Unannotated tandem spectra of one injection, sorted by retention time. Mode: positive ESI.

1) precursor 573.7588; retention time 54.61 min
m/z	Rel. Int.
133.086	10
149.023	19
157.122	46
159.138	9
175.133	100
176.136	10
182.190	17
225.043	8
227.200	8
233.175	34
283.263	16
291.217	8
413.268	29
447.291	7

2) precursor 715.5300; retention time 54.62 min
m/z	Rel. Int.
149.023	62
157.122	43
175.133	100
184.073	88
227.200	49
233.175	52
236.149	38
456.368	19
457.372	31
474.379	50
475.382	75
536.540	31
575.502	30
713.610	73

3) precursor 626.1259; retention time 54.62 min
m/z	Rel. Int.
149.023	89
150.027	7
157.122	44
159.138	11
167.034	10
175.133	100
176.136	9
225.043	8
227.201	94
233.175	37
283.263	7
285.010	8
299.060	7
355.071	15

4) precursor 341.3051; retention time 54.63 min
m/z	Rel. Int.
55.055	17
57.071	100
67.055	12
69.071	49
71.086	89
81.070	25
83.086	43
85.102	41
89.060	17
95.086	35
97.102	35
109.102	20
111.117	15
121.101	13

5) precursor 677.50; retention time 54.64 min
m/z	Rel. Int.
157.122	9
173.133	54
175.133	21
177.164	63
178.167	6
189.164	26
233.174	9
259.242	100
260.245	15
357.242	57
358.245	11
361.274	15
537.488	6
643.472	12

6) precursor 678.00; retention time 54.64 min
m/z	Rel. Int.
173.133	69
175.133	17
177.164	68
178.167	7
189.164	25
255.210	9
259.242	100
260.245	18
357.242	61
358.245	14
361.273	16
495.266	11
551.329	17
643.472	12

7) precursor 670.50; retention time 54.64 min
m/z	Rel. Int.
149.023	6
175.133	10
223.064	4
227.201	6
233.175	5
432.368	5
446.384	100
447.387	29
448.390	4

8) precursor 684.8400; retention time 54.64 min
m/z	Rel. Int.
446.384	100
447.387	32
448.390	5

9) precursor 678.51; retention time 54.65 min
m/z	Rel. Int.
173.132	92
175.133	18
177.164	63
189.164	26
255.210	13
259.242	100
260.245	21
261.258	13
357.242	70
358.245	14
361.274	15
363.289	16
495.265	26
551.328	35

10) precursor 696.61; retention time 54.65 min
m/z	Rel. Int.
149.023	6
157.122	5
175.133	10
233.174	7
236.148	9
442.353	6
456.368	7
458.383	100
459.387	32
460.359	11
474.379	16
696.613	43

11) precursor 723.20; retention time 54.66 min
m/z	Rel. Int.
157.122	14
162.113	7
175.133	42
184.073	80
185.077	9
227.200	10
233.174	17
236.149	41
456.368	33
468.368	25
474.379	100
475.381	16
486.379	51
487.382	7

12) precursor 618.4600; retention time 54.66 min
m/z	Rel. Int.
133.086	6
149.023	12
157.122	49
159.138	11
175.133	100
176.136	8
227.201	11
233.174	38
234.177	7
309.279	20
367.268	7
505.336	9
563.377	8
616.584	16

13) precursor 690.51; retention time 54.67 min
m/z	Rel. Int.
149.023	32
157.122	38
175.133	100
184.073	35
227.201	31
233.175	39
278.284	16
359.306	29
377.316	45
378.298	29
395.327	26
549.488	97
550.491	42
551.503	86

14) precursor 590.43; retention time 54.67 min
m/z	Rel. Int.
175.133	100
176.137	11
227.201	9
233.174	42
283.262	23
291.218	8
309.226	9
409.278	10
413.266	31
414.268	8
427.286	30
428.288	9
478.329	9
574.556	12

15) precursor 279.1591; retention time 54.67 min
m/z	Rel. Int.
57.071	15
118.943	20
136.953	14
149.023	100
150.027	9
160.990	17
179.000	36

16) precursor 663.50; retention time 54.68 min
m/z	Rel. Int.
173.133	100
174.136	14
175.133	36
177.164	16
259.242	40
261.257	21
357.242	63
358.246	21
363.289	31
439.203	25
495.266	73
496.270	28
551.329	48
552.332	19

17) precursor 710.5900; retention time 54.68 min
m/z	Rel. Int.
162.113	36
175.133	30
236.149	66
278.284	85
279.288	23
442.352	35
456.368	31
460.363	90
461.366	26
468.369	30
474.379	83
486.379	55
691.635	23
710.590	100

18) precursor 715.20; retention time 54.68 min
m/z	Rel. Int.
149.023	55
157.122	39
175.133	100
184.073	93
227.200	50
233.175	51
236.149	57
456.368	43
474.379	94
475.382	63
536.541	38
575.504	30
712.606	58
713.611	64

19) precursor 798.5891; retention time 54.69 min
m/z	Rel. Int.
57.071	9
59.050	5
71.086	15
149.023	100
150.027	9
167.034	11

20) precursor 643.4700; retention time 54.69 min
m/z	Rel. Int.
135.117	59
149.023	14
157.122	34
173.132	100
175.133	86
233.174	42
259.242	63
260.245	16
265.195	16
357.242	47
358.245	13
385.237	63
386.241	19
643.472	75

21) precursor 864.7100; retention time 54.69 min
m/z	Rel. Int.
227.200	51
255.232	100
256.235	25
283.263	78
284.267	16
309.279	34
311.294	52
312.298	18
393.352	13
395.366	26
411.361	12
413.378	10
457.404	50
458.406	18

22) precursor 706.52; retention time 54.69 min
m/z	Rel. Int.
227.201	100
233.175	84
278.283	22
290.284	21
292.299	20
307.263	17
470.383	14
551.504	22
563.504	71
564.507	45
565.519	78
566.520	35
689.617	14
704.458	56

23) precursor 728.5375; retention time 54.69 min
m/z	Rel. Int.
157.122	7
175.133	19
184.073	32
233.175	10
270.279	27
271.282	6
278.284	20
296.295	20
314.305	8
530.530	7
548.540	100
549.543	48
550.547	10
726.618	6

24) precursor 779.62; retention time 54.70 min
m/z	Rel. Int.
167.034	28
175.133	27
184.073	100
227.201	16
233.175	13
241.180	8
259.190	7

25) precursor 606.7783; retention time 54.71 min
m/z	Rel. Int.
133.086	14
149.023	14
157.122	44
159.138	9
175.133	100
176.136	9
227.200	7
233.175	32
265.962	8
266.958	7
291.215	7
309.278	7
367.269	7

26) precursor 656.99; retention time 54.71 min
m/z	Rel. Int.
149.023	13
157.122	45
159.138	9
175.133	100
176.136	11
227.201	37
233.175	47
251.186	7
291.216	9
309.278	11
447.289	7
505.335	6
563.377	7
621.418	8

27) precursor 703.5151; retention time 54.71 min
m/z	Rel. Int.
149.024	25
157.122	20
175.133	58
184.073	100
227.200	26
233.175	18
290.284	10
297.257	14
299.062	8
309.279	20
312.326	28
313.330	8
563.503	53
564.507	22

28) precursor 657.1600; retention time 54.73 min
m/z	Rel. Int.
137.107	5
149.024	8
157.122	40
159.138	9
175.133	100
176.136	9
227.201	43
228.203	5
233.174	44
251.184	9
291.216	9
309.278	20
311.294	5
367.267	8

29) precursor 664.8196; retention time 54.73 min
m/z	Rel. Int.
157.122	14
173.132	62
174.136	12
175.133	35
233.174	14
261.258	16
357.243	24
363.289	20
439.203	36
440.206	16
495.266	100
496.269	39
551.328	37
552.332	19

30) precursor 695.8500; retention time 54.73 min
m/z	Rel. Int.
149.023	9
157.122	6
175.133	14
233.175	8
458.384	100
459.387	27

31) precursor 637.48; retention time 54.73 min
m/z	Rel. Int.
149.023	41
157.122	44
159.138	8
171.101	10
175.133	100
176.136	13
233.174	52
251.184	8
291.216	11
367.267	9
383.140	8
433.184	11
509.281	18
565.345	10

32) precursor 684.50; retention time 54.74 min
m/z	Rel. Int.
446.384	100
447.387	28

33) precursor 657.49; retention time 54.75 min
m/z	Rel. Int.
149.023	11
157.122	41
159.138	9
175.133	100
176.136	9
227.200	57
228.205	8
233.175	44
251.185	7
291.216	9
309.227	7
309.279	30
505.337	8
621.420	9

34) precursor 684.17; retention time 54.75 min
m/z	Rel. Int.
446.384	100
447.387	28

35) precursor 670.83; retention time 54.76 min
m/z	Rel. Int.
149.023	8
157.122	4
175.133	12
227.201	10
233.174	5
446.384	100
447.387	30

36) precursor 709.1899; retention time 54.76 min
m/z	Rel. Int.
162.112	39
175.133	29
236.149	40
278.284	100
279.287	19
336.325	18
442.352	32
460.363	93
461.366	19
468.368	24
486.379	58
604.568	24
691.634	32
692.637	19

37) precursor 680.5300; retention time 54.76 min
m/z	Rel. Int.
173.133	60
177.164	31
189.164	13
255.210	11
259.242	37
261.257	14
357.242	34
363.289	15
439.203	18
495.266	100
496.269	36
551.328	56
552.332	21
607.392	12

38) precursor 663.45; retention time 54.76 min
m/z	Rel. Int.
173.132	32
175.133	11
233.175	5
259.242	10
261.258	7
357.242	17
363.288	10
383.140	6
439.203	36
440.207	11
495.266	100
496.269	35
551.328	27
552.332	11

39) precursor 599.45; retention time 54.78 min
m/z	Rel. Int.
133.086	8
149.023	37
157.122	46
159.138	9
175.133	100
176.136	12
227.200	8
233.175	42
255.232	12
291.216	8
311.294	10
447.290	8
505.333	10
563.378	9

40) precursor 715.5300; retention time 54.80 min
m/z	Rel. Int.
149.023	61
157.122	41
175.133	100
184.073	75
227.200	47
233.175	54
236.149	20
291.216	11
457.369	11
474.380	21
475.381	32
536.541	21
575.504	22
713.612	32

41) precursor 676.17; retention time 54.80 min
m/z	Rel. Int.
149.023	17
157.122	26
173.132	54
175.133	56
177.164	54
189.164	22
191.143	9
227.200	8
233.175	24
259.242	100
357.242	56
361.274	13
537.487	10
643.469	17

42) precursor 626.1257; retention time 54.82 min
m/z	Rel. Int.
149.023	96
150.027	9
157.122	44
159.138	8
167.034	12
175.133	100
227.200	79
233.175	36
277.216	8
285.010	9
291.215	9
355.069	9
499.333	8
513.345	16

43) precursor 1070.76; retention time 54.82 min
m/z	Rel. Int.
285.009	10
299.061	9
355.070	13
359.028	14
439.203	15
495.266	100
496.269	32
551.328	91
552.331	35
553.335	4
607.391	38
608.394	16
663.454	6

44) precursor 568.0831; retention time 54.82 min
m/z	Rel. Int.
149.023	11
157.122	15
175.133	27
227.200	25
233.175	10
252.268	15
264.268	54
265.272	12
266.284	27
278.284	100
279.287	21
282.279	6
296.294	11
425.828	8

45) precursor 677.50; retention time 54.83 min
m/z	Rel. Int.
149.023	7
157.122	15
173.132	57
175.133	34
177.164	62
189.164	27
233.175	14
259.242	100
260.245	16
357.242	63
358.245	12
361.274	15
567.323	13
643.473	11

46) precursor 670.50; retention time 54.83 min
m/z	Rel. Int.
149.023	8
157.122	5
175.133	13
227.200	8
233.174	6
446.383	100
447.387	30
448.391	4

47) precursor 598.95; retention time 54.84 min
m/z	Rel. Int.
133.086	7
149.023	32
157.122	44
159.138	9
175.133	100
176.136	9
227.201	9
233.175	41
251.186	6
255.231	9
291.217	6
367.268	6
447.292	6
487.335	7

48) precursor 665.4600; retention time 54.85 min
m/z	Rel. Int.
383.140	11
439.203	42
440.206	17
495.266	100
496.269	45
497.272	11
551.329	16
552.332	9

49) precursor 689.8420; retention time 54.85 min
m/z	Rel. Int.
149.023	51
157.122	38
175.133	100
184.073	23
227.200	28
233.175	43
447.389	14
448.390	29
449.393	22
495.266	15
549.487	43
550.491	19
551.503	51
687.622	26

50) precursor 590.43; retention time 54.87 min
m/z	Rel. Int.
175.133	100
176.136	8
227.201	8
233.175	39
291.217	8
309.278	8
362.141	8
409.275	10
413.266	22
414.267	10
427.288	25
428.289	10
572.538	9
574.557	10

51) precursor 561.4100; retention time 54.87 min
m/z	Rel. Int.
157.122	40
159.138	9
171.084	12
171.099	38
173.079	33
175.133	100
176.136	12
233.174	46
278.284	15
291.216	11
301.141	21
367.268	10
413.266	98
447.293	9

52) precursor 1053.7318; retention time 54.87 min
m/z	Rel. Int.
149.023	100
150.027	8
167.034	8
383.140	5
439.203	20
440.206	7
495.266	39
496.269	18
551.329	6

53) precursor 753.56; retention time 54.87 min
m/z	Rel. Int.
157.122	16
175.133	48
176.136	5
184.073	100
185.077	13
186.078	6
227.201	26
233.175	24
291.216	7
495.265	21
496.269	9
551.330	11
552.333	5
565.517	8

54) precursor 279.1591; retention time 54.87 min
m/z	Rel. Int.
57.071	14
118.943	17
136.953	13
149.023	100
150.027	9
160.989	16
179.000	31

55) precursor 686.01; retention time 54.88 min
m/z	Rel. Int.
446.384	100
447.387	34
448.390	7

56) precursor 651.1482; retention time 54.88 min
m/z	Rel. Int.
149.023	20
157.122	41
159.138	9
165.037	7
171.138	8
175.133	100
176.136	14
223.063	13
225.042	12
227.201	15
233.175	44
234.178	7
291.217	10
465.333	8

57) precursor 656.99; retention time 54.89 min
m/z	Rel. Int.
149.024	9
157.122	33
159.138	6
175.133	81
176.136	8
227.200	100
228.204	5
233.175	34
251.186	5
291.216	7
309.279	81
367.270	5
505.336	5
621.419	6

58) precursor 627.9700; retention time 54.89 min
m/z	Rel. Int.
149.023	100
157.123	31
167.034	14
175.133	79
227.200	93
228.204	18
233.175	24
355.070	11
443.257	17
471.327	17
499.322	32
527.388	48
555.386	19
611.446	40

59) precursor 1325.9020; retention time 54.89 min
m/z	Rel. Int.
383.140	17
384.143	4
439.203	54
440.206	17
495.265	100
496.268	36
497.271	6
551.328	13
552.331	6

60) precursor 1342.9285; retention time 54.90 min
m/z	Rel. Int.
383.141	6
439.203	31
440.207	7
495.266	100
496.269	31
551.329	31
552.332	11
607.391	5

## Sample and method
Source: Theonella swinhoei
Instrument: Q Exactive
Material: whole sponge
Strain: yellow chemotype
Dataset: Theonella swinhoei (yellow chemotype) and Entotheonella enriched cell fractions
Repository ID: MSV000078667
